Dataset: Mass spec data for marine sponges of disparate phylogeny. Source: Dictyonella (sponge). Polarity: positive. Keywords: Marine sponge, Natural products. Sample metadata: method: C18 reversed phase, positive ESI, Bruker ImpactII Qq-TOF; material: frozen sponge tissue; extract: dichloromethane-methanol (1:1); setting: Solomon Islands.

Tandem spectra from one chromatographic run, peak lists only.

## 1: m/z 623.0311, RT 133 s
289.9425 <149> | 331.9537 <285> | 351.9607 <167> | 393.9714 <388> | 413.9765 <193> | 455.9865 <272> | 475.9952 <306> | 477.9897 <408> | 540.0070 <939> | 541.0109 <135> | 558.0180 <329> | 623.0324 <1000>

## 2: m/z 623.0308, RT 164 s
331.9532 <193> | 351.9594 <120> | 393.9706 <319> | 413.9776 <185> | 415.9729 <118> | 455.9875 <272> | 475.9942 <275> | 477.9890 <407> | 540.0067 <724> | 558.0160 <320> | 623.0323 <1000>

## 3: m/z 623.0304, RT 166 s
289.9424 <133> | 331.9537 <190> | 393.9710 <331> | 413.9767 <215> | 415.9729 <219> | 455.9877 <299> | 475.9936 <320> | 477.9896 <416> | 540.0063 <937> | 558.0171 <253> | 623.0331 <1000>

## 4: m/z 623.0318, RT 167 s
125.9913 <113> | 289.9421 <131> | 331.9544 <227> | 351.9608 <161> | 393.9710 <361> | 413.9762 <240> | 415.9725 <157> | 455.9875 <229> | 475.9939 <313> | 477.9900 <359> | 540.0063 <773> | 541.0084 <127> | 558.0172 <332> | 623.0320 <1000>

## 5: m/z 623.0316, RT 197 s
289.9417 <133> | 331.9550 <177> | 351.9621 <116> | 393.9719 <249> | 413.9755 <215> | 415.9725 <152> | 455.9876 <211> | 475.9936 <284> | 477.9888 <355> | 540.0065 <770> | 541.0090 <107> | 558.0182 <286> | 623.0318 <1000>

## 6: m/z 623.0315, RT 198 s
331.9539 <134> | 351.9596 <104> | 393.9705 <284> | 413.9767 <197> | 415.9731 <170> | 455.9881 <262> | 475.9931 <288> | 477.9899 <349> | 540.0062 <784> | 558.0168 <339> | 623.0322 <1000>

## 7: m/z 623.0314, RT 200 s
289.9427 <145> | 331.9537 <219> | 351.9598 <167> | 373.9611 <126> | 393.9700 <428> | 413.9767 <228> | 415.9725 <199> | 455.9877 <282> | 475.9933 <284> | 477.9897 <441> | 540.0060 <925> | 541.0063 <132> | 558.0161 <315> | 623.0314 <1000>

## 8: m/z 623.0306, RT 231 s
289.9421 <122> | 331.9539 <241> | 393.9704 <230> | 413.9763 <136> | 415.9721 <154> | 455.9866 <218> | 475.9951 <223> | 477.9889 <364> | 540.0053 <777> | 558.0176 <298> | 623.0322 <1000>

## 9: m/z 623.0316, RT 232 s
289.9428 <110> | 331.9540 <161> | 351.9588 <132> | 393.9708 <263> | 413.9774 <172> | 415.9733 <161> | 455.9884 <221> | 475.9928 <271> | 477.9895 <363> | 540.0056 <755> | 558.0164 <347> | 623.0317 <1000>

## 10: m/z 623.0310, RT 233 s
331.9539 <225> | 351.9597 <138> | 393.9705 <380> | 413.9758 <228> | 415.9711 <178> | 455.9881 <280> | 475.9944 <325> | 477.9893 <509> | 540.0051 <858> | 541.0094 <114> | 558.0165 <323> | 623.0321 <1000>

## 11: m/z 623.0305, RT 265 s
331.9536 <189> | 393.9724 <275> | 413.9775 <170> | 415.9727 <173> | 455.9875 <255> | 475.9936 <214> | 477.9900 <342> | 540.0073 <789> | 541.0076 <122> | 558.0161 <330> | 623.0317 <1000>

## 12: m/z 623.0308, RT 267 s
331.9533 <201> | 393.9706 <250> | 413.9769 <109> | 415.9724 <135> | 455.9890 <168> | 475.9944 <219> | 477.9898 <262> | 540.0044 <759> | 558.0170 <266> | 623.0308 <1000>

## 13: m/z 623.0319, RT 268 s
269.9356 <122> | 331.9534 <173> | 393.9706 <254> | 413.9768 <192> | 415.9702 <122> | 455.9868 <204> | 475.9938 <295> | 477.9888 <338> | 540.0061 <752> | 558.0173 <316> | 623.0325 <1000>

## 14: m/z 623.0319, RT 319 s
331.9536 <178> | 351.9605 <147> | 393.9707 <347> | 413.9761 <196> | 415.9734 <251> | 455.9872 <242> | 475.9946 <240> | 477.9877 <409> | 540.0063 <727> | 558.0172 <237> | 623.0322 <1000>

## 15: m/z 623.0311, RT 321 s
331.9537 <181> | 351.9614 <118> | 393.9701 <255> | 413.9757 <186> | 415.9723 <148> | 455.9869 <217> | 475.9944 <235> | 477.9908 <326> | 540.0058 <684> | 558.0156 <202> | 623.0327 <1000>

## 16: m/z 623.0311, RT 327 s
125.9914 <131> | 331.9534 <136> | 351.9601 <140> | 393.9697 <300> | 413.9777 <142> | 415.9721 <176> | 455.9878 <238> | 475.9936 <281> | 477.9904 <367> | 540.0057 <744> | 541.0077 <125> | 558.0168 <301> | 623.0316 <1000>

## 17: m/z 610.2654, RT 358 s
116.0705 <98> | 120.0803 <31> | 263.1175 <67> | 265.1334 <53> | 275.1180 <62> | 292.1439 <1000> | 293.1471 <226> | 303.1129 <38> | 418.1754 <94> | 435.2026 <31> | 439.2135 <61> | 450.1805 <61> | 467.2083 <118> | 468.2111 <43> | 495.2022 <281> | 496.2054 <81> | 610.2654 <530>

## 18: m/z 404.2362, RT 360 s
105.0700 <44> | 127.0322 <47> | 128.0400 <146> | 141.0479 <179> | 147.1161 <42> | 156.0585 <46> | 185.0375 <106> | 202.0641 <1000> | 203.0658 <101> | 203.1793 <62> | 204.0612 <42> | 402.2220 <93> | 404.2363 <340>

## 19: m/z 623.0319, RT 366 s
289.9435 <166> | 331.9534 <182> | 351.9611 <164> | 393.9703 <327> | 413.9760 <228> | 415.9726 <233> | 455.9884 <313> | 475.9940 <314> | 477.9910 <418> | 540.0065 <907> | 558.0170 <453> | 623.0343 <1000>

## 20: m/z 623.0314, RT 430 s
331.9540 <241> | 351.9594 <164> | 393.9708 <250> | 413.9767 <205> | 415.9731 <171> | 455.9884 <195> | 475.9934 <289> | 477.9879 <305> | 540.0062 <672> | 558.0181 <304> | 623.0325 <1000>

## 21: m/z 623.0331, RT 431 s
331.9540 <178> | 393.9720 <324> | 415.9723 <166> | 455.9864 <226> | 475.9932 <301> | 477.9894 <400> | 540.0067 <744> | 541.0092 <169> | 558.0164 <310> | 623.0321 <1000>

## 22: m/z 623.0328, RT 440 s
289.9426 <145> | 331.9530 <158> | 393.9702 <202> | 413.9768 <165> | 415.9731 <175> | 455.9884 <239> | 475.9941 <282> | 477.9898 <413> | 540.0067 <778> | 558.0171 <285> | 623.0321 <1000>

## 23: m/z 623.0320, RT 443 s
331.9544 <176> | 393.9704 <338> | 413.9765 <183> | 415.9729 <164> | 455.9876 <208> | 475.9927 <245> | 477.9894 <282> | 540.0063 <842> | 558.0166 <322> | 623.0317 <1000>

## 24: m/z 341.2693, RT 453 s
95.0602 <205> | 107.0859 <50> | 137.0819 <1000> | 138.0845 <67> | 341.2703 <244>

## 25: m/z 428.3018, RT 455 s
95.0604 <210> | 109.1016 <45> | 112.0870 <182> | 122.0710 <294> | 149.1336 <50> | 167.0927 <77> | 179.0921 <135> | 182.0377 <63> | 182.0924 <1000> | 183.0954 <50> | 207.0872 <117> | 227.0595 <226> | 227.1140 <138> | 398.2801 <62> | 428.3020 <519>

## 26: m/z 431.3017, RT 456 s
95.0604 <75> | 122.0711 <261> | 182.0386 <38> | 182.0922 <1000> | 183.0952 <89> | 227.0600 <97> | 227.1136 <118> | 431.3016 <527>

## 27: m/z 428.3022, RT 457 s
95.0605 <105> | 112.0869 <76> | 121.1007 <31> | 122.0711 <259> | 167.0927 <33> | 182.0923 <1000> | 183.0947 <43> | 227.0594 <69> | 227.1141 <169> | 428.3018 <190>

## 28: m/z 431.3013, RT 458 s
95.0604 <56> | 122.0712 <214> | 182.0922 <1000> | 183.0951 <78> | 227.0601 <32> | 227.1136 <139> | 431.3019 <634>

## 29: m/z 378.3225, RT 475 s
72.0809 <40> | 98.0601 <82> | 114.1026 <48> | 115.0865 <111> | 121.1013 <46> | 131.1286 <46> | 132.0651 <36> | 157.1081 <1000> | 158.1111 <77> | 177.0873 <36> | 378.3229 <768>

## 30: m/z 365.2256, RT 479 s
88.0215 <71> | 115.0324 <426> | 161.0376 <1000> | 162.0396 <53> | 163.0340 <40> | 365.2263 <431>

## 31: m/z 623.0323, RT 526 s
331.9541 <184> | 351.9584 <141> | 393.9696 <298> | 413.9766 <143> | 455.9871 <213> | 475.9946 <220> | 477.9891 <347> | 540.0061 <700> | 558.0180 <317> | 623.0324 <1000>

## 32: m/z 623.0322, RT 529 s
331.9540 <216> | 393.9703 <268> | 413.9771 <223> | 455.9873 <212> | 475.9941 <265> | 477.9894 <402> | 540.0066 <845> | 558.0170 <311> | 623.0326 <1000>

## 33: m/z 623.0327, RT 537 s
125.9915 <144> | 331.9537 <181> | 393.9693 <299> | 413.9756 <175> | 415.9718 <187> | 455.9878 <234> | 475.9931 <313> | 477.9878 <335> | 540.0060 <760> | 558.0171 <293> | 623.0331 <1000>

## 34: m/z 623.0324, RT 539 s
393.9703 <404> | 413.9758 <213> | 415.9716 <176> | 455.9863 <248> | 475.9953 <280> | 477.9901 <335> | 540.0065 <825> | 558.0154 <297> | 623.0319 <1000>

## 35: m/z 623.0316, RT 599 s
351.9604 <207> | 393.9716 <292> | 455.9868 <286> | 475.9940 <246> | 477.9885 <425> | 540.0063 <845> | 558.0164 <340> | 623.0330 <1000>

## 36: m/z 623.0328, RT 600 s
331.9531 <178> | 393.9698 <286> | 413.9762 <229> | 455.9879 <204> | 475.9950 <254> | 477.9886 <403> | 540.0059 <939> | 558.0177 <244> | 623.0334 <1000>

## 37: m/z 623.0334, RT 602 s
331.9534 <216> | 393.9687 <456> | 413.9762 <255> | 455.9863 <264> | 475.9949 <337> | 477.9903 <369> | 540.0071 <853> | 558.0162 <402> | 623.0316 <1000>

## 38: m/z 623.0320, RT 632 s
331.9522 <225> | 351.9582 <168> | 393.9705 <284> | 413.9759 <289> | 415.9706 <213> | 455.9869 <377> | 475.9930 <347> | 477.9901 <391> | 540.0063 <861> | 558.0170 <369> | 623.0327 <1000>

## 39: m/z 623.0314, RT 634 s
331.9536 <172> | 393.9694 <338> | 413.9771 <224> | 415.9724 <150> | 455.9887 <235> | 475.9932 <355> | 477.9895 <363> | 540.0053 <851> | 558.0172 <333> | 623.0322 <1000>

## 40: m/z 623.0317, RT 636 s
331.9545 <149> | 351.9586 <149> | 393.9707 <332> | 413.9762 <248> | 415.9706 <149> | 455.9879 <199> | 475.9941 <292> | 477.9897 <358> | 540.0055 <762> | 558.0161 <291> | 623.0322 <1000>
